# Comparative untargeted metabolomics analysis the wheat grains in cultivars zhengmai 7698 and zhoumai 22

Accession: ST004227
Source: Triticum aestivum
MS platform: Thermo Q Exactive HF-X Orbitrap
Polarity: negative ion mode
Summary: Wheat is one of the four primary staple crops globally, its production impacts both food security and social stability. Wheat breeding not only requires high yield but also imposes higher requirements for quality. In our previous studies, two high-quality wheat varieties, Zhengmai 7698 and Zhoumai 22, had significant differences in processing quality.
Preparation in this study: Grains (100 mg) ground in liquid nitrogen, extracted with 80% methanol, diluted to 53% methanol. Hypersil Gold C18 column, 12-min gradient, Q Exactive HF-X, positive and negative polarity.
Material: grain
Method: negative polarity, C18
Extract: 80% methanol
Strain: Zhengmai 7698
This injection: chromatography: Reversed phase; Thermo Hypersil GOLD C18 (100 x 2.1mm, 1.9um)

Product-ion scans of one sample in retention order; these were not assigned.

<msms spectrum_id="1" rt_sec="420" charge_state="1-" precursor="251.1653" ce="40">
<MZ>112.9845 114.9889 202.9947 211.0016 217.9133 223.1703 230.9897 231.0088 233.1578 251.1653</MZ>
<height>0.259 0.224 0.142 0.126 0.254 0.201 0.147 0.149 0.122 1.000</height>
</msms>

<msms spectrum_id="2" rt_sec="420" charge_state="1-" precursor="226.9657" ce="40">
<MZ>86.9932 102.9887 114.9876 130.9826 140.9953 142.9916 158.9777 163.0000 178.9924 206.9896</MZ>
<height>0.083 0.109 0.184 0.840 0.131 0.120 1.000 0.080 0.183 0.158</height>
</msms>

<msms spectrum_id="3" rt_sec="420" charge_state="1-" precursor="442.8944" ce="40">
<MZ>102.9555 112.9858 170.9458 213.9355 238.9321 362.9918 383.0022 397.1961 402.9961 423.0032</MZ>
<height>0.812 0.226 0.181 1.000 0.355 0.173 0.177 0.224 0.245 0.234</height>
</msms>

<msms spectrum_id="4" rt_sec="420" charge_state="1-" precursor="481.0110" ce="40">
<MZ>205.0930 214.0548 255.2362 300.9795 302.9918 341.9355 400.9855 420.9935 440.9912 461.0081</MZ>
<height>0.067 1.000 0.189 0.196 0.063 0.069 0.138 0.122 0.170 0.139</height>
</msms>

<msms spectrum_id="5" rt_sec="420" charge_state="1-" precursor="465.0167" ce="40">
<MZ>92.9958 96.9601 288.9914 290.9902 300.9706 301.0137 376.9884 404.9985 425.0004 445.0028</MZ>
<height>0.286 0.654 0.286 0.383 1.000 0.742 0.418 0.453 0.706 0.815</height>
</msms>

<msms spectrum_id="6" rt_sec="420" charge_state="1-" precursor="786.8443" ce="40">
<MZ>158.8971 300.9912 421.6554 637.5776 741.3831</MZ>
<height>0.174 1.000 0.166 0.202 0.188</height>
</msms>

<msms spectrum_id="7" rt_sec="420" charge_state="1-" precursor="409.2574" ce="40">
<MZ>185.1557 213.9355 213.9615 300.9870 340.9893 341.2704 348.9977 368.9877 388.9951 409.2588</MZ>
<height>0.299 0.403 0.917 0.427 0.325 0.685 0.297 0.470 0.565 1.000</height>
</msms>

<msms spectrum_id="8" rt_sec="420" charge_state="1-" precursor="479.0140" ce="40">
<MZ>213.8857 213.9232 213.9624 300.9850 350.9911 352.9872 398.9923 418.9814 438.9920 459.0006</MZ>
<height>0.297 0.984 1.000 0.722 0.245 0.260 0.310 0.343 0.658 0.703</height>
</msms>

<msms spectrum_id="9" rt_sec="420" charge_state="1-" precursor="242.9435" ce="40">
<MZ>118.9652 146.9603 160.9761 174.9554 194.9863 202.9921 214.8870 214.9132 223.0012</MZ>
<height>0.146 0.742 0.025 1.000 0.011 0.013 0.015 0.023 0.014</height>
</msms>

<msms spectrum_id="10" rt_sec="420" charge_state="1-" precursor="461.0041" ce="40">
<MZ>139.0411 214.0713 279.2336 300.9861 314.9897 352.9903 380.9895 400.9980 421.0024 440.9897</MZ>
<height>0.062 1.000 0.063 0.249 0.134 0.169 0.217 0.263 0.211 0.290</height>
</msms>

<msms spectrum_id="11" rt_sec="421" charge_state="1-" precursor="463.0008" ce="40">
<MZ>102.9486 146.9397 190.9301 300.9653 301.0072 383.0007 402.9916 422.9992 443.0043 463.0031</MZ>
<height>0.608 0.447 0.523 0.213 0.721 0.287 0.448 0.314 0.474 1.000</height>
</msms>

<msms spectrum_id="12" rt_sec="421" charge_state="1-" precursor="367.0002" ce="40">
<MZ>240.9925 278.9889 286.9951 290.9901 298.9955 300.9962 306.9872 321.3200 326.9934 346.9922</MZ>
<height>0.497 0.377 0.217 0.211 0.219 0.729 0.597 0.437 1.000 0.924</height>
</msms>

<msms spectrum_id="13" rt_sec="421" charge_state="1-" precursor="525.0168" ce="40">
<MZ>112.9856 174.9570 214.9922 300.9809 301.0222 404.9898 424.9936 485.0073 505.0068 525.0118</MZ>
<height>0.114 0.155 0.126 1.000 0.270 0.175 0.189 0.187 0.320 0.667</height>
</msms>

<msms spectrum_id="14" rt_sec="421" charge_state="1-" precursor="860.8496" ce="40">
<MZ>200.7773 217.0483 300.9862 624.0820 697.7282</MZ>
<height>0.147 1.000 0.257 0.121 0.129</height>
</msms>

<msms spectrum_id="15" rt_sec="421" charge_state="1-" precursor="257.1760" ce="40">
<MZ>92.9947 140.9964 188.9980 195.1750 216.9893 217.0530 228.9922 236.9997 239.1652 257.1761</MZ>
<height>0.044 0.048 0.057 0.336 0.098 0.071 0.068 0.080 0.450 1.000</height>
</msms>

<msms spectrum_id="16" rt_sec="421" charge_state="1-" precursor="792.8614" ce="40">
<MZ>55.0197 74.9796 278.0633 300.9669 301.0011</MZ>
<height>0.436 0.409 0.543 0.657 1.000</height>
</msms>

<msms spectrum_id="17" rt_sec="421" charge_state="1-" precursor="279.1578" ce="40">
<MZ>190.9939 192.9913 211.1700 218.9894 231.0081 231.1391 238.9927 251.1662 259.0007 279.1579</MZ>
<height>0.078 0.035 0.197 0.058 0.042 0.057 0.124 0.043 0.135 1.000</height>
</msms>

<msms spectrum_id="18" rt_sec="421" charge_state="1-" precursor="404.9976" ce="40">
<MZ>278.9908 283.1130 300.9713 301.0110 304.9866 324.9975 344.9999 364.9937 384.9881 404.9984</MZ>
<height>0.269 0.208 0.155 0.208 0.200 0.291 0.299 0.588 0.430 1.000</height>
</msms>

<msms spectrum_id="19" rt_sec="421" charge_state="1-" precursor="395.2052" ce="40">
<MZ>102.9477 146.9377 190.9277 300.9776 314.9930 326.9922 328.9899 334.9964 354.9933 374.9988</MZ>
<height>0.741 0.897 1.000 0.172 0.275 0.229 0.180 0.246 0.363 0.495</height>
</msms>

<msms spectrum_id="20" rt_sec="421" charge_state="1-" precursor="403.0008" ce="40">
<MZ>228.9900 266.9891 300.9989 314.9911 316.9867 334.9957 342.9871 362.9950 382.9918 402.9958</MZ>
<height>0.088 0.165 0.139 0.273 0.183 0.101 0.229 0.318 0.384 1.000</height>
</msms>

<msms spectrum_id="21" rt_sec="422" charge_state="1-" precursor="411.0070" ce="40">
<MZ>206.8989 214.9403 214.9670 300.9973 302.9920 304.9865 330.9883 350.9869 370.9984 390.9948</MZ>
<height>0.233 1.000 0.778 0.493 0.456 0.369 0.466 0.881 0.580 0.739</height>
</msms>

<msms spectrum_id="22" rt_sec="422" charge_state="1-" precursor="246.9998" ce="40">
<MZ>110.9745 150.9532 178.9479 178.9922 183.0115 198.9990 206.9872 216.2063 226.9927 247.0004</MZ>
<height>0.224 0.148 0.177 0.219 0.093 0.138 0.176 0.211 0.309 1.000</height>
</msms>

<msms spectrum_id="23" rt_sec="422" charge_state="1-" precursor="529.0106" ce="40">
<MZ>153.1189 188.9792 300.9989 468.9991 509.0076 529.0052</MZ>
<height>0.327 0.301 0.917 0.349 0.560 1.000</height>
</msms>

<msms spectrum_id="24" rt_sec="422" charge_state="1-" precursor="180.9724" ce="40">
<MZ>59.0126 68.9944 71.0127 84.9903 89.0233 101.0232 112.9845 161.0033 163.0622 166.0267</MZ>
<height>0.025 0.017 0.028 0.014 0.028 0.030 1.000 0.013 0.013 0.018</height>
</msms>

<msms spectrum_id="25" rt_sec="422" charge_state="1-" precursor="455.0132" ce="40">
<MZ>112.9855 114.9894 278.9881 290.9901 300.9694 301.0085 374.9897 394.9967 415.0000 434.9952</MZ>
<height>0.828 0.389 0.326 0.371 0.432 0.359 0.437 0.480 0.726 1.000</height>
</msms>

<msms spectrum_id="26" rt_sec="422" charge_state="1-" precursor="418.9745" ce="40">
<MZ>118.9925 168.9889 214.0540 218.9866 268.9862 300.9875 338.9952 359.0001 378.9951 399.0037</MZ>
<height>0.104 0.657 1.000 0.673 0.166 0.298 0.197 0.212 0.335 0.359</height>
</msms>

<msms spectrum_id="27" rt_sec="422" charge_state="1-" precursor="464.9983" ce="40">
<MZ>96.9598 213.8464 213.8730 300.9797 345.0015 364.9934 404.9898 424.9983 445.0040 465.0043</MZ>
<height>0.393 1.000 0.971 0.412 0.211 0.182 0.211 0.395 0.428 0.815</height>
</msms>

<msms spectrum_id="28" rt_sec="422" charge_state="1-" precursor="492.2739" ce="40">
<MZ>74.0252 78.9579 96.9692 152.9968 153.9641 171.0076 217.2651 301.0035 330.8768 492.2728</MZ>
<height>0.046 0.680 0.072 0.214 0.052 0.199 0.415 0.088 0.052 1.000</height>
</msms>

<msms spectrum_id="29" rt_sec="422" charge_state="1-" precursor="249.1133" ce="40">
<MZ>112.9845 180.9726 228.9894 249.1133</MZ>
<height>1.000 0.037 0.023 0.057</height>
</msms>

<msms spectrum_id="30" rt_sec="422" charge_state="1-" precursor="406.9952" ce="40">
<MZ>290.9894 300.9763 318.9832 326.9956 338.9919 346.9977 366.9911 371.9913 386.9998 406.9980</MZ>
<height>0.156 0.261 0.178 0.286 0.135 0.336 0.440 0.112 0.483 1.000</height>
</msms>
